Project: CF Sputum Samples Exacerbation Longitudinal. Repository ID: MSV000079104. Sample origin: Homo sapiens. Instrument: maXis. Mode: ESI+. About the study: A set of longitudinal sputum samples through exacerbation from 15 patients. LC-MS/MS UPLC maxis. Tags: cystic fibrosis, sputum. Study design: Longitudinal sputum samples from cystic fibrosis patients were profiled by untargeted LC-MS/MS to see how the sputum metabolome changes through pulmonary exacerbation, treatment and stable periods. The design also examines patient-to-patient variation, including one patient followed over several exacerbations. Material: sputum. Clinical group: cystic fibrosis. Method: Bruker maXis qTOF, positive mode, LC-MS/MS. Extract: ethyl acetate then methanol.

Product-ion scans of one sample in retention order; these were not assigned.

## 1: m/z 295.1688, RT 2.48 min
m/z (Th):
136.0762 147.0456 123.0473 137.0782 194.9157 278.9057 165.0538 269.0506 103.0221 200.9489 207.8858 268.9299 269.9281 260.9231 101.9482 164.0894 196.9124 198.9522 249.9053 119.0496 120.0809 178.1299 216.9263 129.1088 244.9124 162.0090 116.9385 148.0515 182.0988 235.0654 117.9997 250.9396 171.0563 222.9472 262.9162 152.9573
Abund:
100.0 56.5 53.4 42.6 37.2 36.8 34.1 32.7 32.3 32.3 32.3 31.8 31.4 30.5 30.1 30.1 30.1 30.1 30.1 29.6 29.6 29.2 29.2 28.7 28.7 28.2 27.8 27.8 27.8 27.8 27.3 27.3 26.9 26.9 26.9 26.5

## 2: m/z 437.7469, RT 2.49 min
m/z (Th):
127.0871 155.0835 380.2439 367.8750 341.8900 252.1378 183.0750 279.1027 386.2222 407.0732 383.1580 288.8924 348.1634 349.1407 388.9178 212.9262 244.1295 334.1586 217.1345 115.0864 136.0749 395.2071 297.9054 352.1594 167.1201 326.6846 378.1955 383.9609 345.3949 348.8581 397.8464 113.0734 357.1463 251.1023 320.0887 327.8692
Abund:
100.0 94.5 45.3 43.1 32.5 30.2 26.4 26.4 25.7 24.8 24.4 23.8 23.5 23.5 23.5 23.2 23.2 22.5 22.2 21.9 21.9 21.9 21.2 21.2 20.9 20.9 20.9 20.9 20.6 20.3 20.3 19.9 19.9 19.6 19.6 19.6

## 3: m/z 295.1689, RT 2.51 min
m/z (Th):
136.0740 165.0573 147.0458 123.0432 260.9199 120.0818 158.9266 155.1202 238.8920 92.0566 120.0621 205.0148 232.9283 195.0652 117.0913 170.0271 175.8898 251.9054 130.0989 146.0844 200.9545 239.9513 269.9189 104.0610 152.9539 168.0399 240.8801 136.0122 142.0166 212.9291 216.9468 202.0959 101.9502 202.9484 131.0746 206.8792
Abund:
100.0 39.8 30.6 30.1 28.7 27.4 26.0 25.2 23.9 21.1 19.5 19.2 19.2 19.0 18.4 18.4 18.4 18.2 17.9 17.9 17.3 17.3 17.3 17.1 16.5 16.5 16.5 16.3 16.3 16.3 16.3 16.0 15.7 15.7 15.4 15.4

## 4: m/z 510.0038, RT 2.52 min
m/z (Th):
384.8623 488.9760 369.3346 416.2107 432.8129 448.3649 339.8838 388.8922 217.0817 418.8052 507.2576 420.8318 436.2604 487.2787 138.0671 302.1109 127.1489 242.0367 215.9454 261.9683 333.3805 392.0837 370.8570 451.8018 280.1410 370.8789 440.8575 428.2663 245.0769 411.8453 489.1916 507.7239 136.0749 244.0939 374.8859 405.7131
Abund:
100.0 90.2 82.6 82.6 77.2 77.2 75.0 72.8 69.5 68.5 68.5 67.4 67.4 67.4 66.3 66.3 65.2 65.2 63.0 63.0 62.0 62.0 60.8 60.8 59.8 59.8 59.8 58.7 56.5 56.5 56.5 56.5 55.4 55.4 55.4 55.4

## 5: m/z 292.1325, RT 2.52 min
m/z (Th):
188.0725 136.0765 120.0804 230.9352 269.9240 134.9453 182.0837 205.1013 226.9200 246.9160 252.9158 184.0916 224.9039 262.0811 171.0667 152.9538 120.9670 132.0860 177.9015 214.9253 222.0922 222.9353 119.0506 130.0898 185.0298 246.1254 260.9241 145.0783 180.0982 208.1126 220.0622 273.1829 171.1136 182.9754 200.0583 261.0607
Abund:
100.0 81.5 62.2 52.6 41.5 35.2 34.1 33.7 31.5 29.6 28.1 27.4 27.0 27.0 26.7 26.3 24.4 24.1 24.1 24.1 24.1 24.1 23.7 23.7 23.7 23.7 23.7 23.3 23.3 23.3 23.0 23.0 22.6 22.6 22.6 22.6

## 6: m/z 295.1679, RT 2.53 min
m/z (Th):
136.0759 119.0517 140.9230 120.0821 194.9123 228.0486 276.9070 212.9159 224.8986 105.0561 288.8969 179.0607 180.0822 206.8827 260.9084 108.9884 112.0978 173.0350 216.8997 156.0784 215.0835 239.9292 115.0864 159.0945 163.0722 166.9195 165.0555 214.0188 222.9413 223.0423 236.8998 290.1216 164.0266 167.9161 123.0495 134.9454
Abund:
100.0 53.6 32.4 31.0 29.5 25.9 25.9 24.7 24.1 23.8 23.5 22.6 22.6 21.7 21.7 21.1 20.8 20.5 20.5 20.2 20.2 20.2 19.6 19.3 19.3 19.3 19.0 19.0 19.0 19.0 19.0 19.0 18.8 18.8 18.5 18.5

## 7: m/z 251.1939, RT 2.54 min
m/z (Th):
234.9456 129.1037 191.9433 232.9647 120.0799 214.9250 216.9306 185.9053 248.9404 122.9605 183.0454 184.9498 142.8123 149.9098 114.0915 158.9258 116.9815 130.1080 243.1775 83.0429 164.9890 205.0006 176.0244 204.0556 212.9233 110.0966 210.9362 215.9337 185.0298 229.1560 97.9905 98.0575 136.1005 175.0864 107.0132 110.0705
Abund:
100.0 41.7 38.3 37.9 35.1 35.1 33.0 28.8 24.9 23.9 23.9 23.9 23.2 23.2 22.8 22.8 22.5 22.5 22.5 22.1 22.1 22.1 21.8 21.8 21.8 21.4 21.4 21.4 21.1 21.1 20.7 20.3 20.3 20.3 19.3 19.3

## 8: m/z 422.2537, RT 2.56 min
m/z (Th):
380.2393 395.2359 389.1811 129.1037 364.7276 170.1153 371.2341 220.9281 280.1909 357.2118 188.0825 347.9183 207.1089 341.1565 136.0772 399.1098 310.7191 161.0992 405.7572 307.1476 324.7128 349.7211 387.2306 412.6737 388.2862 284.1626 316.1758 329.8795 337.8358 360.2194 364.3525 365.1431 315.1162 96.0596 277.0649 364.8466
Abund:
100.0 98.2 84.7 81.2 75.9 74.7 60.6 57.1 50.6 50.6 50.0 48.2 47.1 46.5 45.3 44.7 42.9 41.8 41.8 41.2 41.2 41.2 41.2 41.2 40.6 40.0 40.0 40.0 40.0 40.0 40.0 40.0 39.4 38.8 38.8 38.8

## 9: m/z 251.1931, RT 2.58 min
m/z (Th):
129.1052 200.9491 198.9293 158.9283 238.9227 229.9177 234.9426 134.9490 209.9530 157.0347 235.9542 191.9518 211.0687 115.0907 166.0618 194.9068 152.9490 161.0933 115.9634 152.1109 194.9318 224.0272 231.9361 139.0440 211.9284 143.0788 148.1483 117.9976 144.0183 135.0785 145.9810 185.1030 211.0398 118.9464 209.0554 132.9083
Abund:
100.0 61.7 57.0 49.2 44.0 43.5 43.5 39.9 38.9 38.3 35.7 35.2 34.2 33.7 33.7 33.7 33.2 33.2 32.6 32.6 32.1 32.1 32.1 31.6 31.6 31.1 31.1 30.6 30.6 30.1 30.1 30.1 30.1 29.5 29.5 29.0

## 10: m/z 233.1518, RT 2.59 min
m/z (Th):
168.9264 97.9911 216.9263 212.9146 158.9269 97.9570 102.9696 139.1027 140.9180 193.9521 133.9822 134.9431 120.0799 110.0673 132.9061 129.1029 190.9208 216.9468 124.9391 210.1012 180.9352 203.9164 175.1146 147.9135 155.0098 176.9630 223.0631 177.8988 158.9684 161.9077 174.0024 149.0363 194.9112 189.9568 143.9992 178.9143
Abund:
100.0 81.0 73.7 66.4 55.5 48.2 46.7 46.7 46.7 46.7 46.0 46.0 45.3 44.5 44.5 43.8 43.8 43.8 43.1 43.1 42.3 42.3 41.6 40.1 40.1 40.1 40.1 39.4 38.7 38.7 38.7 38.0 37.2 36.5 35.8 35.8

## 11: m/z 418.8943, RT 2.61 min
m/z (Th):
199.1125 244.1674 227.1063 129.1026 226.1577 102.0527 130.1080 141.1046 147.1134 297.1924 227.1399 231.0986 412.2574 390.8669 253.1270 141.0667 312.1380 203.1015 399.1575 319.3272 351.0562 213.0918 392.8525 340.0489 124.0442 330.1217 345.0880 347.2578 249.1288 287.0315 372.7388 170.0997 202.0874 225.1276 270.3024 142.0854
Abund:
100.0 91.7 86.4 62.5 51.4 48.1 46.1 45.3 45.3 44.0 42.4 41.6 41.2 40.3 39.9 39.1 36.6 35.8 35.8 35.0 35.0 34.2 33.3 31.7 30.4 30.4 30.4 30.4 30.0 30.0 30.0 29.6 29.2 29.2 29.2 28.8

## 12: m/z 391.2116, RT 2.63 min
m/z (Th):
230.1416 212.1295 231.1409 110.0741 102.0539 129.1023 307.1683 149.0246 136.0760 355.1956 164.1068 227.1096 215.1441 165.1142 155.0805 116.0699 194.1193 170.0843 309.1844 320.1328 221.1018 359.3779 185.0927 337.1804 138.0905 296.9169 128.0696 165.0563 183.9405 244.7753 291.9074 259.0804 260.1135 292.0706 176.1063 147.1158
Abund:
100.0 27.2 26.3 24.6 17.9 16.3 16.2 15.9 13.8 12.4 12.1 11.9 11.3 10.7 10.4 10.2 10.2 9.9 9.8 8.9 8.7 8.2 8.1 7.9 7.6 7.6 7.4 7.4 7.3 7.3 7.3 7.3 7.3 7.3 7.1 7.0

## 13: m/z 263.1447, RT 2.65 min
m/z (Th):
146.0611 110.0700 188.0750 182.9054 246.9316 143.9964 146.9155 115.9677 177.0742 126.0449 194.9095 231.9482 98.9841 163.1281 169.0941 207.1548 115.0394 234.9486 232.9629 116.9643 136.9982 118.0624 113.1064 142.0641 158.0088 174.1415 125.0415 126.0293 157.0197 178.0449 183.0643 148.1047 177.0372 232.9191 200.8797 159.0889
Abund:
100.0 57.8 29.9 27.9 24.4 24.0 23.7 23.0 23.0 22.7 22.7 22.4 21.8 21.8 21.8 21.4 21.1 20.8 20.5 20.1 20.1 19.8 19.5 19.5 19.5 19.5 19.2 19.2 19.2 19.2 19.2 18.8 18.8 18.8 18.5 17.9

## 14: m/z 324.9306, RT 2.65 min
m/z (Th):
147.1179 129.1038 234.1465 130.0859 212.1362 282.1198 130.1080 262.9303 213.1278 229.1298 323.1868 136.0777 235.1215 291.8972 320.1778 249.1017 282.1552 115.0843 120.0823 209.1373 244.9124 258.1480 318.8188 200.1416 221.9410 254.8883 155.0824 244.1680 301.8999 187.1093 110.0729 235.0349 264.1665 226.9148 139.0859 169.0941
Abund:
100.0 54.5 53.1 46.3 34.7 33.8 32.7 32.4 30.7 29.0 29.0 25.6 23.0 22.7 22.7 22.4 22.4 22.2 22.2 22.2 21.9 21.9 21.9 21.6 21.6 21.6 21.3 21.0 21.0 20.5 20.2 20.2 20.2 19.9 19.6 19.3

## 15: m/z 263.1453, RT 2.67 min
m/z (Th):
146.0610 120.0828 188.0681 141.1024 113.1098 110.0714 142.1092 132.0836 104.0538 118.0668 171.0719 234.9533 143.0740 112.0893 139.9993 154.9913 191.0996 162.0065 196.0448 130.0702 138.0578 152.1093 103.0524 116.9331 162.9858 97.9905 106.9638 144.0857 133.9797 135.0322 198.1179 238.9627 149.0921 173.1136 225.1381 170.9626
Abund:
100.0 87.7 86.3 71.1 61.6 55.5 52.6 46.9 45.0 40.7 38.4 37.5 36.5 33.6 33.6 33.6 33.6 32.7 32.7 32.2 32.2 32.2 31.8 31.8 31.8 31.3 31.3 30.8 30.3 30.3 30.3 30.3 29.9 29.9 29.9 29.4

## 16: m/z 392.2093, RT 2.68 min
m/z (Th):
355.1892 307.1691 230.1423 373.2002 215.1433 129.1029 229.1538 133.0619 267.1062 110.0732 308.1652 338.1447 116.0707 226.1578 374.2045 187.1447 143.1198 247.1142 141.1050 354.1733 354.6777 145.0563 248.1525 283.1415 352.2027 227.1028 220.1458 157.1329 189.0896 305.1380 212.1309 356.1950 231.1465 263.1158 331.1676 331.6655
Abund:
100.0 46.5 34.3 27.1 25.8 23.2 19.6 14.3 13.0 12.8 12.8 12.6 12.3 11.8 11.6 11.4 11.1 10.9 10.8 10.8 10.5 10.4 10.3 9.6 9.5 9.4 9.3 9.1 9.0 8.9 8.8 8.6 8.1 8.0 8.0 7.7

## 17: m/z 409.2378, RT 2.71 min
m/z (Th):
129.1036 244.1687 323.2002 212.1290 230.1415 389.2358 353.2134 324.2108 394.1848 367.2072 368.1231 110.0715 241.0802 187.1071 244.1391 195.0778 265.1151 120.0806 371.2158 258.1472 237.1184 156.0746 235.1386 209.0928 297.1982 208.1069 407.2619 380.1719 355.2120 361.1912 368.7076 349.6615 228.0967 364.1816 376.1319 391.6725
Abund:
100.0 50.3 46.1 38.7 37.6 36.7 35.6 30.9 30.7 29.8 29.3 29.0 28.7 28.2 28.2 27.9 27.6 27.3 26.8 26.5 25.7 25.1 24.6 24.0 23.2 22.7 22.4 22.1 21.8 21.8 21.8 21.5 21.0 21.0 21.0 21.0

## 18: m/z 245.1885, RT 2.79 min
m/z (Th):
120.0813 239.0766 193.1022 130.0908 121.0765 151.0548 165.1373 142.0807 212.9262 152.0544 170.0219 182.0693 119.0528 193.9023 111.0383 121.9905 146.0380 190.0994 154.0191 158.0463 181.0235 207.9978 166.0900 180.0822 94.0687 130.0717 138.9149 159.0939 165.0375 206.0677 98.9820 110.0214 129.1032 156.0685 157.1095 178.1511
Abund:
100.0 65.6 63.2 62.4 61.6 61.6 59.2 58.4 55.2 54.4 53.6 53.6 52.8 52.8 52.0 52.0 52.0 52.0 51.2 51.2 51.2 51.2 47.2 47.2 46.4 46.4 45.6 45.6 45.6 45.6 44.8 44.8 44.8 44.8 44.8 44.8

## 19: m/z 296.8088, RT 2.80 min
m/z (Th):
136.0761 129.1035 170.0634 244.1680 110.0722 147.1138 156.0759 132.0801 120.0805 119.0474 120.0538 159.0938 181.0993 141.1074 169.1355 240.1398 104.0542 130.1089 192.1078 239.1135 197.1024 209.0985 261.1218 197.0577 181.0556 243.1781 193.0975 258.1075 269.9274 257.7975 241.1014 150.0562 212.1125 185.0190 287.0821 137.0833
Abund:
100.0 43.2 31.8 29.0 26.6 24.4 22.1 20.9 17.5 17.4 17.4 17.4 17.1 16.2 15.9 15.6 14.6 14.1 14.1 14.0 13.7 13.7 12.8 12.5 12.2 12.2 11.9 11.9 11.8 11.6 11.5 11.2 11.2 11.0 10.9 10.7

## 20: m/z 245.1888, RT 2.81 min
m/z (Th):
120.0814 103.0536 182.0998 132.1034 202.9541 110.1049 178.0847 129.1021 135.0900 99.0592 110.0298 145.0567 133.0369 151.0892 194.0686 241.0748 111.0907 155.0855 174.1363 189.0554 198.9339 111.9651 124.1196 181.0780 222.9175 101.0399 196.1145 110.0736 130.0878 164.1490 211.1150 138.0865 180.1142 112.0925 120.0559 158.0163
Abund:
100.0 39.9 32.6 26.7 23.1 21.2 20.2 19.7 19.2 18.9 18.7 18.7 17.9 17.6 17.4 17.4 17.1 17.1 17.1 16.8 16.8 16.6 16.6 16.6 16.6 16.3 16.3 15.5 15.5 15.5 15.5 15.3 15.3 15.0 15.0 15.0

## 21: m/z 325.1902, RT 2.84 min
m/z (Th):
129.1043 120.0809 130.0872 269.1299 141.1015 132.1042 227.1047 147.1119 112.0872 136.0761 110.0709 244.1713 199.1086 275.1625 126.0555 189.0855 167.1219 279.1345 244.1377 284.1726 247.0818 281.1098 286.1539 226.1530 215.1376 116.0693 201.1242 157.1353 209.0955 268.1789 196.0755 197.1275 240.1456 156.0818 233.1342 167.1587
Abund:
100.0 37.2 27.1 23.2 23.0 22.9 22.9 22.6 21.6 20.4 19.1 18.8 18.1 16.8 16.2 16.2 16.0 15.9 15.6 15.6 15.3 15.2 15.0 14.9 14.1 14.0 14.0 13.4 13.4 13.3 13.0 13.0 12.7 12.1 12.1 12.0

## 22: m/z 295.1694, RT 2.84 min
m/z (Th):
136.0765 119.0499 120.0807 129.1036 107.0519 137.0776 110.0698 91.0538 121.0699 147.1158 269.9262 156.0337 132.1042 278.9076 235.0502 184.0376 102.0443 253.0943 229.9007 125.0059 230.1009 286.0781 141.1050 170.0608 146.1181 193.0800 93.0714 191.1353 236.1285 128.0617 226.9530 152.0691 212.0385 115.0416 161.0605 235.1173
Abund:
100.0 31.2 11.5 9.6 9.5 9.0 7.7 5.7 5.5 4.8 4.8 4.6 4.2 4.1 4.1 3.7 3.6 3.5 3.4 3.3 3.3 3.3 3.2 3.2 3.2 3.1 3.1 3.1 3.0 2.9 2.9 2.9 2.9 2.8 2.8 2.8

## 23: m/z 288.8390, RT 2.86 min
m/z (Th):
129.1034 156.0791 110.0715 130.1053 120.0814 159.0778 187.0721 284.1280 155.0851 231.1273 127.0872 284.1717 136.0777 201.1221 200.1425 253.0934 129.0704 102.0551 175.1077 185.1009 141.0683 215.1410 197.1323 240.1240 140.0856 128.0909 271.0555 256.1342 254.1136 274.0256 285.1913 185.1774 118.0934 226.9830 232.1271 175.0637
Abund:
100.0 96.0 56.2 25.6 23.9 23.3 22.9 21.6 21.5 18.9 17.7 16.3 15.3 15.0 14.6 12.8 12.7 11.8 11.3 11.3 11.1 11.1 10.3 9.9 9.6 9.3 9.3 9.2 9.1 9.0 9.0 8.9 8.4 8.4 8.4 8.1

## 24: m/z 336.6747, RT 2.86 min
m/z (Th):
136.0760 170.0947 110.0709 221.1027 129.1020 124.0862 201.1250 120.0820 141.0606 235.1203 285.1162 107.0482 195.1107 240.1394 126.0181 255.1457 183.1505 132.1028 212.1312 143.1229 281.1292 253.0928 299.1406 322.1965 130.0853 147.1221 279.7447 195.0485 182.1042 288.1317 250.1036 219.0566 230.1724 245.1585 116.0170 272.1277
Abund:
100.0 78.0 33.2 31.8 29.0 26.7 24.6 24.4 23.4 21.1 19.3 19.0 19.0 17.2 16.9 16.9 16.7 16.3 16.0 15.3 15.3 15.1 15.1 14.9 14.8 14.8 14.6 14.2 14.1 13.9 13.7 13.5 13.5 13.4 13.2 13.2

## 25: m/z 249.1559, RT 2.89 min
m/z (Th):
129.1033 241.1384 110.0726 114.0894 195.1181 225.1039 116.0770 141.1074 113.1115 191.9479 203.0023 106.0334 219.0154 204.9351 233.1409 136.0793 152.9982 245.0619 228.0997 120.0818 125.0326 130.9470 202.0874 118.0603 132.1038 154.1377 162.0116 200.0627 124.0868 179.1220 205.0947 104.0975 131.0700 121.9892 186.9461 197.1012
Abund:
100.0 29.4 28.9 26.0 24.7 23.8 19.7 17.9 17.3 16.4 16.4 15.7 15.7 15.5 15.5 15.2 15.2 15.2 15.0 14.8 14.8 14.8 14.8 14.6 14.6 14.6 14.6 14.4 13.9 13.9 13.9 13.7 13.7 13.5 13.5 13.5

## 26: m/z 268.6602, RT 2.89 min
m/z (Th):
120.0824 129.1032 156.0790 147.1149 130.0845 240.1385 221.0613 242.0832 222.1212 232.1059 198.9564 178.0183 112.0872 173.1293 124.0110 144.1234 160.0593 101.1060 124.0886 145.0279 218.0769 266.9622 173.0930 178.0879 181.0503 209.9368 236.0398 119.0519 166.0684 242.1513 173.0481 183.1451 213.0882 228.1840 248.0776 186.0202
Abund:
100.0 88.3 28.8 19.8 19.1 17.6 17.4 17.4 16.9 14.9 14.2 14.0 13.9 13.7 13.5 13.0 13.0 12.8 12.8 12.8 12.8 12.0 11.9 11.9 11.9 11.9 11.9 11.7 11.7 11.7 11.5 11.5 11.5 11.5 11.5 11.3

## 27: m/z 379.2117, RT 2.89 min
m/z (Th):
114.0919 129.1028 216.1255 160.0976 136.0773 180.1018 173.1299 198.1168 110.0739 129.0704 115.0935 118.0884 156.1232 97.0295 165.0580 156.0741 183.1125 278.1161 138.0952 201.1246 266.0794 107.0514 292.9113 120.0822 244.1195 252.1156 187.1066 260.0954 130.0853 122.0244 249.0513 213.0849 360.0989 251.1098 166.0618 197.0642
Abund:
100.0 43.4 28.7 21.1 18.0 17.9 17.6 15.2 15.1 15.1 14.4 14.1 13.7 13.4 12.9 12.4 12.0 11.9 11.8 11.8 11.8 11.2 10.8 10.6 10.6 10.6 10.3 10.3 10.0 9.9 9.3 9.2 9.1 9.0 8.9 8.9

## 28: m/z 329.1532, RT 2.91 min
m/z (Th):
120.0816 136.0794 121.0834 129.1045 103.0534 110.0712 162.0546 176.1248 229.1570 165.1066 220.0800 195.1147 169.0657 119.0484 130.0886 151.0907 245.0712 277.0152 211.0890 196.0688 157.1145 260.1111 205.1066 110.0987 190.0254 237.1418 158.1139 177.0690 197.0950 316.1522 181.0583 158.0869 161.0504 172.0742 232.0832 315.1091
Abund:
100.0 38.2 23.1 18.8 18.5 14.4 11.8 11.2 10.7 10.6 10.4 10.3 10.2 10.1 9.4 9.2 9.2 9.2 8.7 8.6 8.5 8.3 8.1 8.0 7.9 7.9 7.8 7.8 7.8 7.8 7.7 7.5 7.5 7.5 7.5 7.5

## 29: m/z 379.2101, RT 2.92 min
m/z (Th):
129.1021 120.0808 136.0773 215.1405 216.1254 254.1770 238.0529 169.1350 114.0898 194.1107 253.1690 195.1096 182.0842 173.1292 208.0848 225.1380 213.1591 255.1096 335.0724 254.7993 197.1303 118.0862 167.1227 283.0987 202.0492 208.1168 230.1211 139.0557 276.1150 359.1478 142.0460 156.0827 215.1127 297.1742 345.6723 198.0283
Abund:
100.0 80.9 70.8 70.8 66.5 65.4 59.0 58.5 56.9 55.9 53.2 48.4 47.9 47.3 46.8 46.8 45.2 44.7 43.6 43.1 41.5 41.0 41.0 41.0 40.4 40.4 40.4 39.9 39.9 39.9 39.4 39.4 39.4 38.8 38.8 38.3

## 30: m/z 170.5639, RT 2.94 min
m/z (Th):
134.9450 121.9931 150.0194 136.0517 132.0067 128.9641 145.0639 130.0150 92.0051 128.9845 133.9774 136.9476 110.0736 143.9944 158.0538 165.0426 93.0522 112.0093 140.0019 104.0122 137.0098 153.0179 108.0161 167.0135 168.0218 142.0214 125.9851 152.9564 153.9500 158.0163 116.9320 160.0618 90.0097 110.0089 136.0053 140.0785
Abund:
100.0 90.6 72.7 71.7 65.1 64.2 64.2 62.3 61.3 59.4 59.4 57.6 56.6 55.7 55.7 53.8 50.0 50.0 50.0 49.0 49.0 48.1 47.2 45.3 44.3 43.4 42.5 41.5 35.8 32.1 31.1 31.1 30.2 27.4 26.4 26.4

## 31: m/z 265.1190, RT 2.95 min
m/z (Th):
120.0816 110.0737 111.0907 121.0861 116.0704 197.1135 177.0742 130.1057 128.0166 162.0369 152.0740 175.0225 176.0508 131.0167 221.1441 216.9386 165.0759 180.9241 98.0607 119.0549 185.0677 110.9754 124.0412 124.9970 129.0975 171.9790 98.0260 102.0567 124.0908 225.0173 122.9826 142.0665 146.0617 161.0605 192.0085 112.0051
Abund:
100.0 50.8 31.2 29.6 26.5 21.9 20.9 20.4 18.8 18.8 18.0 18.0 17.8 17.5 17.5 17.3 17.0 17.0 16.7 16.7 16.7 16.5 16.2 16.2 16.0 16.0 15.7 15.5 15.5 15.5 15.2 15.2 15.2 15.2 15.2 15.0

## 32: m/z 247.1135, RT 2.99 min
m/z (Th):
140.0038 107.0482 116.0134 144.0839 102.0391 176.9789 120.0803 191.9424 91.0549 146.0604 151.0442 171.0407 103.0584 146.0772 162.0420 174.0260 196.0365 144.0087 152.9958 170.0193 209.1245 136.0819 147.9159 153.0967 185.0214 185.9324 129.9877 153.0672 154.0611 203.0732 110.0704 157.0446 167.0172 184.9514 190.0281 112.0391
Abund:
100.0 93.1 93.1 90.4 88.7 70.5 62.6 59.1 55.7 55.7 55.7 55.7 54.8 53.0 53.0 52.2 52.2 51.3 51.3 51.3 51.3 50.4 50.4 50.4 49.6 49.6 48.7 48.7 48.7 48.7 47.8 47.8 47.8 46.9 46.9 46.1

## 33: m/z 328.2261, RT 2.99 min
m/z (Th):
110.0714 120.0833 205.0705 203.0363 136.0760 181.0931 129.1050 115.0864 248.0839 326.1740 99.0414 215.1406 165.0628 199.0743 274.0816 316.0849 114.0596 96.0966 258.0887 310.1370 188.0989 206.0648 214.1156 272.0952 124.0509 127.0569 150.0511 166.0849 174.0513 186.1116 244.9155 320.1151 325.1684 103.0706 197.1228 229.1560
Abund:
100.0 61.9 56.9 54.2 52.3 51.4 46.3 42.2 41.7 40.8 39.9 39.5 36.2 34.4 34.4 33.9 33.5 33.0 32.6 32.1 30.7 30.7 30.7 30.7 30.3 30.3 30.3 30.3 29.8 29.8 29.8 29.8 29.8 29.3 29.3 29.3

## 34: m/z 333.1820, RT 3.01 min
m/z (Th):
120.0810 129.1033 191.1166 265.1519 195.1263 215.1420 201.1218 240.1389 269.1192 121.0870 244.0877 112.0866 233.1489 130.0870 241.1413 272.1740 243.1401 173.1279 232.0695 187.1449 271.1505 308.2033 139.0853 223.1125 162.0724 240.0746 210.0291 255.1216 169.1355 239.1935 110.0719 187.1148 202.0816 172.0834 235.0746 306.0911
Abund:
100.0 71.3 32.6 25.8 22.4 22.0 20.7 20.3 19.9 18.9 18.8 18.5 18.3 18.0 17.9 17.5 16.6 16.5 16.1 16.0 16.0 14.7 14.4 13.7 13.4 13.4 13.0 13.0 12.9 12.7 12.1 12.0 11.8 11.6 11.6 11.6

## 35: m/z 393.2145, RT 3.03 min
m/z (Th):
393.2132 129.1034 120.0823 121.0835 215.1431 110.0735 130.0894 136.0778 204.1362 225.1732 112.0861 212.0732 195.0822 195.1124 237.1326 147.1131 198.1235 250.1121 295.1398 312.9120 116.0721 181.0556 382.2080 183.1191 379.1148 166.0889 234.1265 281.1239 247.1013 337.1996 309.1249 315.1268 350.1641 332.1402 157.1059 290.0131
Abund:
100.0 19.2 18.3 10.0 9.9 8.8 8.5 6.7 6.3 6.3 6.0 6.0 6.0 6.0 5.9 5.9 5.9 5.9 5.9 5.8 5.5 5.5 5.5 5.5 5.5 5.3 5.3 5.2 4.8 4.8 4.8 4.7 4.7 4.6 4.4 4.4

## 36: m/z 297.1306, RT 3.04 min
m/z (Th):
120.0816 129.1031 103.0524 123.0456 186.0914 166.0622 170.0181 110.0716 116.0741 104.0543 155.0805 188.0334 240.0731 122.0639 98.0614 113.0014 136.0762 231.0700 278.0862 99.0572 170.0556 147.0941 166.0865 249.1225 133.1057 199.0912 295.1466 169.1040 195.0903 227.0849 269.1388 115.0522 153.1140 185.0542 279.0760 105.0709
Abund:
100.0 67.9 55.5 50.9 49.5 47.7 46.8 46.3 43.6 41.3 39.5 34.9 33.9 33.5 32.6 32.6 32.6 32.6 31.6 31.2 31.2 30.7 30.7 30.7 30.3 30.3 30.3 29.8 29.3 29.3 29.3 28.9 28.9 28.9 28.4 28.0

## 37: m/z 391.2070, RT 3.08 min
m/z (Th):
127.0872 175.0908 129.1037 110.0710 128.1075 132.1032 128.0899 189.1233 120.0813 143.1192 124.0872 176.0939 103.0584 122.0581 104.0534 268.1464 113.0729 181.1356 145.0975 235.1474 164.1139 274.8960 207.1183 196.0991 240.1365 176.1195 190.1327 225.1397 118.0845 137.0718 346.1276 132.0791 199.0511 281.1292 149.0259 182.0809
Abund:
100.0 47.9 34.0 19.7 19.6 16.7 15.2 15.0 13.0 11.8 10.1 9.8 9.8 9.6 8.8 8.8 8.5 8.5 8.0 8.0 8.0 7.8 7.6 7.5 7.4 7.3 7.3 7.3 7.0 7.0 7.0 6.9 6.8 6.8 6.7 6.7

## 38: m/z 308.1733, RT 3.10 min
m/z (Th):
136.0770 129.1032 120.0828 110.0734 235.1199 209.0998 157.1108 157.1350 139.1215 278.0862 243.1713 187.0985 180.1089 166.0624 185.1327 131.0655 132.1019 220.0947 189.1156 285.1162 186.0872 292.1782 102.0541 293.1055 113.0713 162.1078 233.0810 241.0717 291.1394 282.1967 257.1332 270.9310 117.0655 126.0919 226.1394 260.0859
Abund:
100.0 71.9 45.0 40.8 37.2 28.9 28.4 26.9 24.9 24.2 23.7 22.3 21.5 21.0 21.0 20.5 20.0 19.8 19.3 19.1 18.6 18.6 18.1 18.1 17.1 17.1 17.1 17.1 16.9 16.6 16.4 16.4 16.1 16.1 16.1 16.1

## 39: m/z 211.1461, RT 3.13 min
m/z (Th):
154.0770 122.9500 142.9812 163.9645 115.9684 133.9800 158.9703 140.9561 152.0961 97.9572 124.9774 168.9664 180.9539 98.0610 151.0328 152.9490 159.9737 140.9797 174.9909 176.9822 194.9151 186.9352 150.0219 156.9723 194.9568 125.9869 150.9545 108.9489 138.1256 116.9308 117.8981 155.0805 120.9561 176.0640 178.9170 197.1191
Abund:
100.0 90.0 83.1 74.6 64.6 53.9 52.3 51.6 51.6 49.2 48.5 48.5 48.5 47.7 47.7 46.9 45.4 41.5 40.0 39.2 39.2 36.9 36.2 36.2 36.2 33.1 33.1 32.3 31.5 30.8 30.8 30.8 27.7 27.7 27.7 27.7

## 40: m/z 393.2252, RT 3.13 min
m/z (Th):
273.1846 114.0910 128.1081 274.1866 201.1230 231.1720 309.1871 129.1032 104.0528 227.1795 149.0224 277.1227 136.0768 286.1776 229.1553 233.1026 173.0908 150.0580 145.0957 325.1146 188.1480 367.1958 216.1245 184.1484 232.1765 185.1670 316.1486 231.1426 245.1741 376.1946 166.0867 230.1393 357.2096 228.0487 257.1269 261.0943
Abund:
100.0 66.0 64.5 44.6 37.0 33.7 24.5 24.2 23.0 23.0 21.9 18.4 17.2 16.2 16.0 15.6 13.9 13.7 13.5 13.1 12.8 12.8 12.5 12.2 12.2 12.0 12.0 11.9 11.7 11.7 11.6 11.2 11.2 11.1 11.0 11.0
